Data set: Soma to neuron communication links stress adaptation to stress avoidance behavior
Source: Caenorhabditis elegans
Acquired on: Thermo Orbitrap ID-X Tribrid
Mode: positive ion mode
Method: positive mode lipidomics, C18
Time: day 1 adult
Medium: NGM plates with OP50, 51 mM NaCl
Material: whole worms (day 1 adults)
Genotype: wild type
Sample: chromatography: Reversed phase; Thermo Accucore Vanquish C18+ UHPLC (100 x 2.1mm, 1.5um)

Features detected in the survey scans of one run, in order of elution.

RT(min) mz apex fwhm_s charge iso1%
4.04 452.3136 1.1e6 6 - -
4.04 326.3418 1.1e6 5 - -
4.04 353.3414 4.6e5 53 - -
4.04 572.3685 1.7e5 6 - -
4.04 468.4410 1.7e5 78 - -
4.07 726.4704 4.4e5 9 1 51
4.07 496.4207 3.3e5 53 - -
4.07 424.4262 2.3e5 9 - -
4.07 354.3370 1.9e5 6 - -
4.09 523.3240 1.6e6 9 1 30
4.09 331.2057 1.4e6 8 1 27
4.09 453.3184 1.2e6 9 1 17
4.09 559.3952 1.1e6 9 1 32
4.09 448.3633 7.8e5 8 1 27
4.09 588.4471 7.8e5 9 1 37
4.09 951.1291 7.1e5 15 2 118
4.09 501.3423 5.6e5 8 - -
4.09 634.4219 4.9e5 17 3 147
4.09 441.3210 4.7e5 8 - -
4.09 384.3472 3.2e5 8 - -
4.09 852.5382 3.0e5 35 - -
4.09 602.4627 2.4e5 6 - -
4.09 347.2944 1.8e5 6 - -
4.09 856.5334 1.6e5 53 - -
4.09 560.4156 1.5e5 8 - -
4.12 867.0568 1.8e6 15 - -
4.12 578.0394 7.8e5 15 3 120
4.12 413.3261 7.0e5 8 - -
4.12 504.3061 6.8e5 8 - -
4.12 454.3297 6.3e5 6 - -
4.12 1069.6819 4.6e5 8 1 66
4.12 431.3367 3.9e5 6 - -
4.12 442.3890 3.4e5 15 - -
4.12 535.3443 3.4e5 8 2 65
4.12 476.3945 3.2e5 8 - -
4.12 476.3205 2.5e5 23 - -
4.12 544.3844 2.4e5 8 - -
4.12 440.4098 1.9e5 24 - -
4.12 868.5617 1.9e5 14 - -
4.12 574.4312 1.9e5 6 - -
4.12 433.7814 1.7e5 14 - -
4.12 894.5487 1.7e5 44 - -
4.12 476.0680 1.7e5 17 2 69
4.14 700.4546 4.7e5 8 1 38
4.14 830.5179 1.6e5 41 - -
4.14 676.4542 1.5e5 15 - -
4.17 900.5345 9.1e5 8 1 53
4.17 508.3394 7.4e5 6 1 49
4.17 842.5327 3.9e5 11 1 55
4.17 1133.7206 3.7e5 5 1 73
4.17 567.3641 3.3e5 6 - -
4.17 450.7709 3.1e5 8 2 64
4.17 452.3945 3.0e5 52 - -
4.17 411.3581 2.8e5 6 - -
4.19 858.5274 1.6e6 9 1 52
4.19 840.5168 7.4e5 8 1 50
4.19 504.3895 1.7e5 15 - -
4.19 880.5092 1.7e5 8 - -
4.19 720.4458 1.6e5 11 - -
4.22 314.3054 2.2e5 6 - -
4.22 395.3516 2.0e5 14 - -
4.22 408.3684 1.7e5 46 - -
4.24 866.5551 1.8e6 15 1 57
4.24 868.0600 4.1e5 15 - -
4.24 478.3290 3.3e5 5 - -
4.24 434.0322 1.7e5 15 - -
4.24 498.4517 1.6e5 58 - -
4.27 781.9819 2.0e6 8 2 97
4.27 521.6571 5.2e5 6 3 102
4.27 480.4158 3.4e5 6 - -
4.29 480.3448 2.2e6 8 1 27
4.29 538.3866 7.8e5 8 1 28
4.32 834.5279 3.4e5 24 1 54
4.32 1128.2231 1.9e5 6 - -
4.32 995.5925 1.6e5 11 2 106
4.35 398.3993 2.7e5 8 - -
4.35 796.5119 2.5e5 12 1 54
4.35 752.4845 2.1e5 11 3 97
4.40 399.3105 7.7e5 8 1 25
4.40 510.3917 6.0e5 8 - -
4.40 444.3684 5.2e5 8 - -
4.40 421.2922 2.0e5 6 - -
4.42 431.3842 2.4e5 59 - -
4.45 496.3398 7.9e5 8 - -
4.45 860.5434 5.5e5 21 1 57
4.45 468.4047 2.4e5 8 - -
4.47 766.5015 2.2e5 8 1 45
4.50 488.3113 9.2e5 6 1 26
4.50 836.5435 6.9e5 14 1 54
4.50 510.2914 1.9e5 15 - -
4.52 371.3057 1.9e5 6 - -
4.55 740.4862 1.8e5 8 - -
4.57 496.3397 1.2e6 6 1 30
4.57 490.3269 7.0e5 8 - -
4.57 842.5327 6.9e5 12 1 48
4.57 340.3210 3.0e5 6 - -
4.57 326.3054 1.9e5 8 - -
4.60 382.3679 1.5e6 6 - -
4.60 399.3104 7.6e5 8 - -
4.60 444.3683 4.4e5 8 - -
4.60 676.9334 3.4e5 8 1 46
4.60 728.8144 3.3e5 12 3 103
4.60 1092.7184 3.2e5 11 2 132
4.60 421.2924 2.6e5 5 - -
4.60 846.5657 2.0e5 11 1 52
4.60 546.8626 1.8e5 14 2 73
4.63 1008.1448 8.8e5 17 2 109
4.63 564.4021 5.2e5 6 - -
4.63 418.2799 2.4e5 190 - -
4.63 854.5538 2.1e5 56 1 69
4.65 474.3137 6.5e5 6 1 27
4.65 519.3710 6.0e5 8 1 37
4.65 870.5489 3.8e5 20 1 58
4.65 561.4180 3.5e5 6 - -
4.65 532.3663 1.6e5 6 - -
4.68 930.4257 2.3e5 6 - -
4.68 491.3401 2.0e5 8 - -
4.68 386.2537 1.9e5 188 - -
4.70 902.3944 6.8e5 8 1 61
4.70 885.3669 2.3e5 6 1 57
4.73 456.4047 3.8e5 9 1 28
4.73 796.5123 1.5e5 24 - -
4.78 672.4324 6.0e5 17 3 113
4.78 818.5331 5.1e5 12 1 45
4.78 822.5647 2.1e5 11 - -
4.78 504.8269 1.9e5 6 - -
4.80 923.5710 1.1e6 8 2 113
4.80 798.5280 4.7e5 14 1 51
4.80 616.0500 4.5e5 8 3 121
4.80 457.2866 2.6e5 6 - -
4.80 780.5171 2.4e5 11 1 46
4.83 432.3319 4.2e5 59 - -
4.83 676.9332 3.5e5 9 2 80
4.83 395.3883 3.0e5 50 - -
4.83 434.2748 2.9e5 254 - -
4.83 446.2747 2.5e5 257 - -
4.83 840.5161 2.3e5 14 - -
4.83 1352.8598 2.1e5 8 1 76
4.83 369.1883 2.0e5 27 - -
4.83 443.2251 2.0e5 50 - -
4.85 336.2017 4.3e5 338 - -
4.85 385.1833 3.6e5 21 - -
4.85 328.3210 3.6e5 8 - -
4.85 320.2067 3.4e5 161 - -
4.85 341.1570 3.3e5 21 - -
4.85 708.9530 2.9e5 6 2 102
4.85 339.1413 2.9e5 20 - -
4.85 383.1677 2.8e5 18 - -
4.85 374.2173 2.6e5 190 - -
4.85 438.2697 2.3e5 102 - -
4.85 425.2145 2.3e5 24 - -
4.85 367.1727 2.3e5 20 - -
4.85 494.2960 2.3e5 190 - -
4.85 353.1570 2.2e5 15 - -
4.85 381.1884 2.1e5 20 - -
4.85 327.1413 2.1e5 27 - -
4.85 459.2199 2.0e5 17 - -
4.85 466.2647 1.9e5 90 - -
4.85 499.2512 1.9e5 15 - -
4.85 534.3272 1.9e5 106 - -
4.85 387.1991 1.8e5 17 - -
4.85 369.1519 1.7e5 11 - -
4.85 365.2365 1.6e5 56 - -
4.85 343.1729 1.6e5 18 - -
4.88 362.2173 1.0e6 319 - -
4.88 1183.7128 6.6e5 8 1 60
4.88 376.2329 5.3e5 315 - -
4.88 380.2279 5.2e5 227 - -
4.88 392.2279 5.1e5 318 1 16
4.88 592.3592 3.9e5 8 2 70
4.88 449.3374 3.2e5 15 1 30
4.88 397.1832 3.1e5 15 - -
4.88 295.1151 3.0e5 17 - -
4.88 329.1570 2.9e5 65 - -
4.88 345.1519 2.6e5 15 - -
4.88 357.1519 2.6e5 14 - -
4.88 422.2748 2.5e5 231 - -
4.88 455.2251 2.5e5 18 - -
4.88 441.2094 2.4e5 17 - -
4.88 399.1989 2.4e5 21 - -
4.88 832.5698 2.3e5 12 1 47
4.88 368.2278 2.3e5 70 - -
4.88 803.5431 2.2e5 20 1 55
4.88 454.2646 2.2e5 59 - -
4.88 283.1150 2.2e5 23 - -
4.88 403.1938 2.1e5 14 - -
4.88 415.1938 1.7e5 17 - -
4.88 439.2299 1.6e5 17 - -
4.88 325.1620 1.6e5 17 - -
4.88 310.2352 1.6e5 11 - -
4.88 431.1887 1.6e5 21 - -
4.88 411.1988 1.6e5 17 - -
4.88 426.2697 1.6e5 74 - -
4.88 383.2044 1.6e5 77 - -
4.88 309.1307 1.5e5 20 - -
4.88 297.1306 1.5e5 15 - -
4.90 521.2907 6.8e5 8 1 40
4.90 419.1888 2.2e5 11 - -
4.90 483.2560 1.6e5 24 - -
4.93 379.3182 1.1e6 9 1 26
